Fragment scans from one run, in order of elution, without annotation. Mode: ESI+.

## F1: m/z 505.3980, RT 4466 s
111.0681:7 123.1557:24 231.2080:10 296.2050:9 417.4259:9 446.7050:7 447.3850:9 478.5523:8 487.4523:100 488.2666:24

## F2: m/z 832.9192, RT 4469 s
184.0728:19 520.5797:2 548.6150:1 576.6429:3 590.6585:2 814.9084:3 815.9084:1 832.9175:100

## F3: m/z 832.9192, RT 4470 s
184.0684:12 342.4029:5 520.5870:5 576.6613:8 590.7678:5 797.9852:4 814.2930:6 815.0715:50 815.9404:100

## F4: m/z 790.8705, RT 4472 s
300.3107:3 534.6337:3 592.7213:10 605.6155:39 756.8876:3 772.0013:3 772.9941:37 773.9296:100

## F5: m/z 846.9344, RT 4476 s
534.5970:5 535.5999:2 562.6279:1 590.6591:10 591.6629:4 594.6536:1 828.9265:5 829.9291:3 830.9335:1 846.9352:100

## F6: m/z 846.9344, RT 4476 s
534.8750:28 562.7722:4 590.8495:49 591.8584:6 829.1186:100 830.1224:16

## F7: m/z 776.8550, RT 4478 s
272.2900:5 300.3585:12 356.4255:7 580.6617:3 759.0467:26 759.9211:100

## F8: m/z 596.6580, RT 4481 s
356.5110:36 357.4865:100 358.4568:71

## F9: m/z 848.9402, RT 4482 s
534.8380:8 535.8961:15 590.9837:17 591.9624:29 830.2286:100

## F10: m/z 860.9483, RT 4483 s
370.4309:4 841.7911:4 842.9877:25 843.9591:100

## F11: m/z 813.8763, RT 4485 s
184.0721:11 505.5826:8 617.7758:8 673.8951:8 687.6930:8 715.8223:10 729.8856:11 743.8468:9 757.9403:11 795.8687:100

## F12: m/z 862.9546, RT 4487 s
356.4034:9 844.3560:9 845.8004:100

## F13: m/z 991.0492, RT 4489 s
577.5306:7 579.5922:83 605.5614:23 607.7174:11 663.6219:13 689.7116:100 691.7319:29 717.7645:57 973.1554:13 973.9955:11

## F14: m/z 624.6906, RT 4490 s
300.3251:60 301.3285:100 302.3315:43 329.3602:8 338.3770:33 339.3804:79 340.3839:41 494.5559:9 536.6010:17 624.6978:52

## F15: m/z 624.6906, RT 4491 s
300.3597:57 301.3209:100 302.2925:43 338.4112:5 339.3677:7

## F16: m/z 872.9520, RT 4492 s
575.5956:7 687.7918:8 774.9319:32 789.0057:8 817.0775:7 831.0379:10 837.9999:34 838.9393:8 854.9603:86 855.9819:100

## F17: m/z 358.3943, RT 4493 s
299.2320:3 316.1843:4 340.2943:100 341.2844:23

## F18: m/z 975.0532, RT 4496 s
217.1483:10 675.9297:7 706.7944:7 899.0775:17 915.2535:7 922.1530:16 939.5089:8 940.1548:63 957.2446:100 958.2147:55

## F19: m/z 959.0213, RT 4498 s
906.0217:11 924.0025:100 941.1367:8 942.0366:27

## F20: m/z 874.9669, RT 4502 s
562.6517:4 575.6608:9 577.6136:7 601.5776:6 689.6609:4 777.0122:4 840.0718:6 856.1645:6 857.1371:40 857.9884:100

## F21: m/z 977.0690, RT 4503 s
677.7905:4 921.8759:17 924.2399:3 928.0354:6 941.0916:11 942.1177:12 959.0833:100 960.0610:9 977.0816:50

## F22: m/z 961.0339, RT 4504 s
95.0846:10 109.1009:17 111.1167:11 123.1164:16 203.1424:14 300.3254:11 605.5474:18 687.6347:15 691.5132:11 961.0281:100

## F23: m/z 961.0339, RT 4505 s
605.6647:3 661.7273:4 687.7668:6 908.1830:12 926.0894:100 943.2509:10 944.1055:65

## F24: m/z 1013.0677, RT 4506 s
123.1163:92 204.1082:63 294.7110:57 338.4068:67 350.1392:74 388.7441:67 414.8417:66 532.7944:56 883.2160:69 996.0596:100

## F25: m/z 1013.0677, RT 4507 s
648.1545:4 672.8350:4 954.1846:7 957.9638:19 972.2397:4 978.1624:19 979.1408:19 980.3445:5 996.1141:100 997.1221:40

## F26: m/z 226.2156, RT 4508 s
58.0844:19 100.1042:67 152.1499:26 155.1935:20 166.1759:50 169.1981:71 180.2045:67 193.2460:28 208.2186:100 209.2446:76

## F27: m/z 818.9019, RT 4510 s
300.3347:3 800.9730:18 801.9617:100

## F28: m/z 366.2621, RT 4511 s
198.1066:9 267.3129:10 279.1786:10 307.3362:17 309.0462:100 311.2399:17 324.2643:8 340.1583:33 348.3383:57 349.4149:45

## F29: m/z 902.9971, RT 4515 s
603.5244:17 884.0836:8 885.8062:100

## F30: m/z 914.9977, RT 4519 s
789.0092:6 817.0171:11 831.0197:7 857.0011:9 859.0209:8 873.0967:6 878.9210:8 879.9997:41 896.9832:79 898.0042:100

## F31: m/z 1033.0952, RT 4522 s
731.6734:47 926.1255:24 942.0583:21 950.1693:33 968.0946:78 980.2507:59 998.2004:40 1000.0582:60 1015.2439:100 1016.0417:37

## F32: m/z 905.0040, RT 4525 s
356.3918:5 577.6136:4 603.6088:7 604.6630:3 605.6056:18 885.9138:5 887.1414:28 888.0162:100 905.0171:23

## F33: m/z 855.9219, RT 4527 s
547.6895:9 645.8220:8 659.7953:9 673.8443:9 687.7779:7 701.8623:10 771.8933:10 785.9229:10 800.0479:10 838.0029:100

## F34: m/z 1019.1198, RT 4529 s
605.6425:41 633.7017:11 689.6528:11 691.7485:13 717.7721:34 719.7814:29 745.8492:16 983.2471:11 1001.1591:100 1002.1662:14

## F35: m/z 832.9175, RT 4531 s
124.9994:3 184.0729:100 272.2949:4 296.3297:5 300.3253:13 328.3571:4 356.3887:7 814.9076:5 832.9194:70

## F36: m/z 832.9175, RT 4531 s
184.0345:22 300.3372:16 328.3974:6 356.4169:12 787.0037:7 814.9489:46 815.9572:100

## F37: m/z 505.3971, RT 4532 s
125.0532:10 283.1747:14 347.3054:8 382.7386:7 441.3294:8 445.1717:10 487.3960:100 488.3786:27 489.0899:8 496.8639:13

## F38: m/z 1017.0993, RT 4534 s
603.4668:7 605.6403:9 660.7499:8 661.9761:9 689.7745:17 717.8334:10 964.2139:22 982.2434:69 999.2941:70 1000.1928:100

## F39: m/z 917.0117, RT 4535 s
880.8911:3 882.1149:10 899.1714:30 900.0968:100

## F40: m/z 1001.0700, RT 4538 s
102.0590:56 185.9448:55 401.7447:54 479.8383:62 538.5988:66 551.6854:60 578.7081:55 806.2817:60 927.0319:100 991.0948:58

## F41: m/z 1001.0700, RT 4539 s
538.6318:3 927.1131:11 948.0184:17 965.1858:9 966.1460:100 983.1685:21 984.1261:32

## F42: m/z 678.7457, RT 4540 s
272.2916:97 300.3401:100 310.3768:15 338.4173:12 356.3955:18 440.4990:3 548.7004:6 590.7375:6 660.9179:6 661.6956:8

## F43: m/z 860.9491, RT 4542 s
184.0729:100 185.0760:5 300.3248:11 338.3759:3 356.3877:16 860.9529:28

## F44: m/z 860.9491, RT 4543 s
184.1155:4 356.3650:5 843.1897:17 843.9780:100

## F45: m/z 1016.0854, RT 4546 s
659.7433:4 660.7939:8 688.7976:6 716.8518:7 942.3718:4 960.2305:4 963.2338:7 980.6502:6 981.2733:27 999.0053:100

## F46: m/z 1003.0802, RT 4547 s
929.2155:6 947.1971:4 950.2081:12 967.2818:5 968.2788:78 985.4217:19 986.2147:100

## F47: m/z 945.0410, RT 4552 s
910.2264:4 926.0464:5 927.0280:26 928.0723:100

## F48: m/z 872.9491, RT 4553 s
575.6041:11 599.5795:7 603.6734:4 687.8794:12 688.9517:4 837.1773:6 838.0720:13 839.1186:4 855.0429:63 855.9954:100

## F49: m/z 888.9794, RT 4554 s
589.7080:5 603.6363:4 831.0364:4 855.0408:4 870.5087:8 871.3606:41 872.0551:100

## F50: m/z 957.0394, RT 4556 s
746.8809:4 830.9725:6 859.0728:7 873.0125:7 899.2261:9 900.8851:7 921.1851:9 922.0923:36 939.0327:58 940.0732:100

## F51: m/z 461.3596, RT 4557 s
99.0830:37 149.1194:9 155.1328:56 167.0781:4 289.1054:100 303.1404:83 307.2398:40 321.2077:28 403.3102:5 443.4880:10

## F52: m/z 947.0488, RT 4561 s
928.5881:9 929.8817:100

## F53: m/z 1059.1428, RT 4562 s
806.8141:5 964.2330:6 983.3932:6 999.9926:7 1003.3090:6 1006.1721:53 1022.9556:6 1024.2029:76 1041.3138:78 1042.2843:100

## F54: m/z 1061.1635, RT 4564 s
1006.0194:6 1024.6932:3 1025.4292:8 1026.2565:7 1043.2014:100 1044.1782:8

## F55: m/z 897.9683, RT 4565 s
645.6639:8 687.8630:6 715.8514:8 743.8672:6 757.9028:7 771.8903:7 813.9883:8 828.0105:8 841.9847:10 879.9836:100

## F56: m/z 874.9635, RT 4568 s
562.6983:3 575.6385:8 577.6146:7 601.5640:8 603.7109:4 689.7196:8 829.0965:5 856.4679:4 857.2146:43 858.0335:100

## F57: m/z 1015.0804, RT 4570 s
594.8107:4 980.2054:6 997.4067:12 998.2062:100

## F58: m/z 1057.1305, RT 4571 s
283.3115:6 788.7703:10 804.4863:9 944.3033:6 983.3420:7 1004.2242:6 1022.0795:100 1023.3453:6 1039.1554:42 1040.1235:85

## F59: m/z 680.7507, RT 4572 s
338.3775:4 339.3806:9 340.3842:4 356.3879:48 357.3909:100 358.3940:50

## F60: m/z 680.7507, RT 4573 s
357.4355:100 358.3884:52

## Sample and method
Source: Homo sapiens
Instrument: LTQ Orbitrap Velos
Study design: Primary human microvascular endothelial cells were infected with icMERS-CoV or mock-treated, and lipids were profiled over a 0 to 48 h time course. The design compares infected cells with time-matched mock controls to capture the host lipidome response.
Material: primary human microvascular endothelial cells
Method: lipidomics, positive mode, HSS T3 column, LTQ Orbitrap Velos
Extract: MPLEx chloroform phase (lipids)
Time: 12 h
Treatment: icMERS-CoV infection
Data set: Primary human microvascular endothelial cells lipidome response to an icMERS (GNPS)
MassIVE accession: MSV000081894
